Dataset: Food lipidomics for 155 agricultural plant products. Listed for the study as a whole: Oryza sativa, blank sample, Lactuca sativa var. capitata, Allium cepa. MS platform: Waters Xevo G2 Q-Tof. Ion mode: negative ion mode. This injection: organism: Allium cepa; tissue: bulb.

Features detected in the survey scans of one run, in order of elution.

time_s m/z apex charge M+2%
36 252.996 3.7e2 - -
36 297.874 2.7e2 - -
36 132.869 2.3e2 - -
36 322.709 2.2e2 - -
37 257.817 4.8e2 - -
37 189.864 2.6e2 - -
37 142.883 3.1e2 - -
37 199.805 3.0e2 - -
38 162.841 2.6e2 - -
38 297.867 2.5e2 - -
38 669.452 5.6e2 - -
38 158.977 1.8e2 - -
40 263.883 4.1e2 - -
40 127.876 2.7e2 - -
40 130.039 1.7e2 - -
40 293.180 5.9e2 1 -
40 162.841 2.9e2 - -
40 132.869 2.6e2 - -
40 206.971 5.0e2 - -
41 178.980 5.1e2 - -
41 174.960 2.0e2 - -
41 144.881 3.5e2 - -
41 236.104 2.4e2 - -
42 206.976 4.5e2 - -
42 197.810 4.4e2 - -
42 228.965 3.1e2 - -
42 158.972 2.7e2 - -
42 199.802 2.4e2 - -
42 162.981 1.8e2 - -
43 162.837 5.5e2 - -
43 125.874 2.0e2 - -
43 341.051 3.6e2 - -
44 320.716 3.9e2 - -
44 106.043 3.3e2 - -
44 100.933 5.0e2 - -
44 134.866 4.4e2 - -
44 252.997 3.8e2 - -
44 261.891 5.6e2 - -
44 293.176 5.4e2 - -
45 162.986 1.8e2 - -
45 106.037 2.1e2 - -
45 206.974 6.0e2 - -
45 137.011 2.7e2 - -
45 255.818 5.5e2 - -
46 197.807 5.9e2 - -
46 125.874 1.9e2 - -
47 261.896 3.6e2 - -
47 141.866 5.4e2 - -
47 303.939 4.0e2 - -
47 305.934 3.1e2 - -
47 146.962 2.3e2 - -
47 322.713 5.0e2 - -
47 158.976 2.3e2 - -
48 144.883 4.3e2 - -
48 162.842 3.7e2 - -
48 164.837 3.0e2 - -
48 256.957 2.2e2 - -
48 463.083 1.8e2 - -
48 100.935 3.8e2 - -
48 189.858 1.8e2 - -
49 253.000 3.3e2 - -
49 160.842 4.1e2 - -
49 255.827 4.4e2 - -
49 146.038 3.4e2 - -
50 220.849 2.7e2 - -
50 178.976 2.5e2 - -
50 162.984 2.2e2 - -
50 123.058 2.3e2 - -
50 210.952 5.8e2 - -
50 125.873 2.8e2 - -
50 146.939 1.9e2 - -
51 137.009 3.2e2 - -
51 322.719 3.1e2 - -
51 124.050 2.4e2 - -
51 341.049 3.6e2 - -
51 206.971 5.1e2 - -
51 106.039 2.5e2 - -
52 184.949 1.8e2 - -
52 320.718 3.2e2 - -
52 178.980 5.0e2 - -
53 100.933 6.2e2 - -
53 206.977 4.4e2 - -
53 671.462 1.8e2 - -
53 187.857 1.7e2 - -
53 160.842 5.0e2 - -
53 339.911 2.4e2 - -
53 174.953 1.7e2 - -
53 320.713 3.9e2 - -
53 199.802 2.8e2 - -
53 463.084 2.5e2 - -
54 256.953 2.4e2 - -
54 322.710 1.9e2 - -
54 189.862 2.6e2 - -
54 136.862 1.9e2 - -
54 255.821 4.6e2 - -
55 125.871 3.0e2 - -
55 161.011 2.1e2 - -
55 320.717 2.9e2 - -
55 263.887 2.7e2 - -
55 195.809 2.3e2 - -
55 265.146 5.9e2 - -
55 134.866 3.6e2 - -
55 144.881 3.5e2 - -
56 142.881 3.6e2 - -
56 299.871 2.4e2 - -
56 223.840 3.0e2 - -
56 136.866 1.9e2 - -
56 134.036 1.8e2 - -
56 187.860 1.9e2 - -
57 132.865 4.2e2 - -
57 305.934 2.0e2 - -
57 158.978 1.7e2 - -
57 100.937 3.7e2 - -
57 299.001 3.1e2 - -
58 100.931 4.2e2 - -
58 341.048 4.7e2 - -
58 137.009 2.4e2 - -
58 178.980 3.3e2 - -
58 144.881 2.5e2 - -
58 174.959 1.9e2 - -
58 142.884 1.7e2 - -
59 265.150 5.0e2 - -
59 162.839 4.3e2 - -
59 299.865 2.6e2 - -
59 220.844 2.3e2 - -
59 263.889 2.6e2 - -
59 160.839 5.8e2 - -
59 255.824 4.5e2 - -
59 320.711 3.5e2 - -
60 253.000 2.7e2 - -
60 223.838 2.4e2 - -
61 134.868 2.9e2 - -
61 299.868 2.0e2 - -
61 195.812 3.4e2 - -
61 184.952 3.0e2 - -
61 137.009 3.2e2 - -
62 320.716 4.9e2 - -
62 257.818 4.2e2 - -
62 125.874 3.4e2 - -
62 399.931 1.8e2 - -
62 322.717 3.9e2 - -
62 134.039 4.8e2 - -
62 178.981 2.1e2 - -
63 255.821 4.5e2 - -
63 132.872 3.8e2 - -
63 195.809 3.4e2 - -
63 164.835 2.9e2 - -
63 298.997 1.8e2 - -
64 256.960 2.3e2 - -
64 110.037 2.2e2 - -
64 106.042 1.8e2 - -
64 341.048 5.6e2 - -
65 299.865 2.3e2 - -
65 132.867 2.3e2 - -
65 257.823 4.3e2 - -
65 158.974 2.9e2 - -
65 134.866 2.8e2 - -
65 127.872 2.2e2 - -
65 322.711 3.5e2 - -
65 180.914 2.6e2 - -
66 305.935 3.2e2 - -
66 195.816 4.2e2 - -
67 299.870 3.5e2 - -
67 297.869 3.3e2 - -
68 142.883 3.7e2 - -
68 303.936 3.4e2 - -
68 180.837 5.4e2 - -
68 158.976 3.4e2 - -
68 669.452 2.1e2 - -
68 309.172 5.5e2 - -
68 259.816 2.4e2 - -
68 252.994 3.0e2 - -
68 322.712 2.4e2 - -
69 670.447 2.1e2 - -
69 206.970 4.5e2 - -
69 341.047 2.3e2 - -
69 263.889 2.2e2 - -
70 320.715 2.9e2 - -
70 324.719 1.8e2 - -
70 669.440 3.8e2 - -
70 197.809 5.7e2 - -
70 195.809 3.8e2 - -
70 305.937 2.7e2 - -
71 261.897 4.7e2 - -
71 322.717 3.7e2 - -
71 134.865 2.2e2 - -
71 160.843 4.4e2 - -
71 318.714 2.2e2 - -
72 217.848 2.4e2 - -
72 255.821 5.2e2 - -
72 187.860 3.5e2 - -
72 199.805 2.7e2 - -
72 303.938 3.8e2 - -
72 132.868 3.0e2 - -
72 252.993 2.3e2 - -
72 162.838 4.2e2 - -
72 178.977 2.1e2 - -
73 671.461 2.5e2 - -
73 130.041 2.8e2 - -
73 324.715 2.6e2 - -
73 199.810 1.9e2 - -
74 669.443 3.4e2 - -
74 174.953 1.9e2 - -
74 137.011 2.6e2 - -
74 261.896 4.0e2 - -
74 320.720 3.4e2 - -
75 257.820 4.2e2 - -
75 318.719 3.0e2 - -
75 195.814 4.9e2 - -
75 124.050 2.3e2 - -
76 303.936 3.4e2 - -
76 305.938 2.1e2 - -
76 125.873 2.0e2 - -
76 102.946 2.4e2 - -
76 320.715 6.0e2 - -
76 180.920 3.7e2 - -
76 255.827 3.6e2 - -
76 187.863 3.2e2 - -
76 295.048 2.9e2 - -
76 206.975 2.0e2 - -
77 322.713 5.2e2 - -
77 206.970 3.8e2 - -
77 148.053 2.1e2 - -
77 134.865 4.5e2 - -
77 144.882 4.3e2 - -
77 142.882 2.4e2 - -
78 210.948 5.5e2 - -
78 297.868 2.8e2 - -
78 158.977 3.5e2 - -
78 223.838 3.5e2 - -
78 178.974 2.2e2 - -
79 256.951 3.7e2 - -
79 199.806 1.9e2 - -
79 148.051 1.8e2 - -
79 252.995 3.1e2 - -
79 125.875 2.4e2 - -
79 318.727 2.2e2 - -
79 189.862 2.6e2 - -
79 206.979 1.7e2 - -
80 261.896 6.2e2 - -
80 184.952 5.0e2 - -
80 341.049 3.0e2 - -
80 324.715 2.6e2 - -
80 262.892 2.0e2 - -
80 144.923 3.3e2 - -
80 297.873 2.4e2 - -
80 206.973 2.2e2 - -
81 303.946 3.5e2 - -
81 320.716 3.4e2 - -
81 671.473 2.7e2 - -
81 295.047 3.0e2 - -
82 261.890 4.1e2 - -
82 669.456 5.6e2 - -
82 144.879 3.0e2 - -
83 134.865 1.9e2 - -
83 210.949 4.4e2 - -
83 160.845 4.0e2 - -
83 263.890 2.8e2 - -
83 252.997 2.4e2 - -
83 142.885 2.2e2 - -
84 132.869 3.0e2 - -
84 318.721 1.9e2 - -
84 197.808 4.6e2 - -
84 255.820 4.1e2 - -
84 199.804 3.2e2 - -
84 162.842 4.2e2 - -
84 297.871 2.6e2 - -
85 195.810 5.0e2 - -
85 148.051 2.0e2 - -
85 189.859 2.3e2 - -
85 261.891 5.4e2 - -
86 210.953 4.6e2 - -
86 303.940 2.8e2 - -
86 253.000 2.4e2 - -
86 255.823 4.1e2 - -
87 223.840 4.4e2 - -
87 178.980 3.0e2 - -
87 142.883 2.0e2 - -
87 297.866 2.1e2 - -
88 143.862 3.0e2 - -
88 144.880 4.8e2 - -
88 102.949 4.8e2 - -
89 669.452 3.6e2 - -
89 263.887 2.3e2 - -
89 137.010 2.3e2 - -
89 303.941 5.7e2 - -
89 162.841 3.9e2 - -
89 145.930 2.0e2 - -
90 107.024 3.0e2 - -
90 326.186 2.1e2 - -
90 144.883 4.0e2 - -
90 252.995 4.1e2 - -
90 693.454 1.8e2 - -
91 182.834 3.1e2 - -
91 137.008 2.2e2 - -
91 123.056 2.2e2 - -
91 671.461 1.7e2 - -
91 206.973 3.1e2 - -
91 197.810 3.0e2 - -
92 144.888 4.8e2 - -
92 667.063 2.8e2 - -
92 106.043 2.9e2 - -
92 160.843 4.2e2 - -
93 322.715 3.3e2 - -
93 303.936 4.2e2 - -
94 263.894 4.6e2 - -
94 195.810 5.5e2 - -
94 199.806 3.0e2 - -
94 134.866 2.9e2 - -
94 123.060 1.7e2 - -
95 669.450 4.0e2 - -
95 142.882 2.5e2 - -
95 144.882 3.6e2 - -
95 257.815 2.7e2 - -
96 303.939 3.6e2 - -
96 252.994 3.6e2 - -
96 261.894 5.3e2 - -
96 263.889 4.8e2 - -
96 162.840 2.2e2 - -
96 305.937 2.0e2 - -
97 197.806 5.6e2 - -
97 695.451 2.6e2 - -
97 142.882 3.6e2 - -
97 667.065 5.2e2 - -
97 178.979 2.7e2 - -
97 322.719 2.6e2 - -
98 310.274 5.4e2 - -
98 160.841 4.5e2 - -
99 134.038 2.4e2 - -
99 465.143 5.0e2 - -
99 257.822 3.3e2 - -
99 102.948 3.7e2 - -
99 322.712 6.1e2 - -
99 669.442 3.8e2 - -
99 162.840 3.2e2 - -
100 182.834 4.6e2 - -
100 667.055 3.6e2 - -
100 376.269 2.9e2 - -
100 142.884 2.3e2 - -
100 389.312 3.0e2 - -
100 252.997 2.4e2 - -
101 158.974 5.4e2 - -
101 137.011 3.9e2 - -
101 389.306 4.4e2 - -
101 106.041 3.0e2 - -
101 210.950 4.3e2 - -
102 257.817 3.5e2 - -
102 669.456 4.1e2 - -
102 141.873 1.8e2 - -
102 187.861 2.8e2 - -
103 669.447 3.9e2 - -
103 388.301 2.5e2 - -
103 476.274 2.5e2 - -
103 174.952 1.7e2 - -
103 255.821 5.5e2 - -
103 322.711 4.3e2 - -
103 297.870 3.4e2 - -
103 144.881 2.5e2 - -
104 381.226 2.0e2 - -
104 134.033 2.1e2 - -
104 174.957 1.9e2 - -
104 195.809 5.2e2 - -
104 259.814 1.9e2 - -
104 263.889 3.3e2 - -
105 305.940 2.4e2 - -
105 182.838 2.3e2 - -
105 257.822 6.3e2 - -
105 313.968 1.7e2 - -
105 160.842 4.8e2 - -
106 299.861 2.3e2 - -
108 597.305 2.8e2 - -
109 322.715 4.1e2 - -
109 199.804 2.9e2 - -
109 263.886 4.7e2 - -
109 162.842 2.8e2 - -
110 158.976 5.1e2 - -
110 197.808 5.0e2 - -
110 670.449 1.8e2 - -
110 693.447 2.2e2 - -
110 134.865 2.8e2 - -
110 144.879 2.6e2 - -
110 223.836 2.3e2 - -
111 322.711 3.1e2 - -
111 691.423 1.8e2 - -
111 225.799 2.2e2 - -
111 299.859 2.0e2 - -
112 259.821 3.1e2 - -
112 691.435 2.0e2 - -
112 255.822 6.0e2 - -
112 162.838 3.8e2 - -
112 206.969 1.7e2 - -
113 109.043 5.5e2 - -
113 299.866 1.9e2 - -
113 195.812 3.6e2 - -
113 210.953 2.9e2 - -
114 195.807 4.6e2 - -
114 210.948 3.7e2 - -
114 187.861 2.9e2 - -
114 142.882 2.0e2 - -
114 101.931 1.8e2 - -
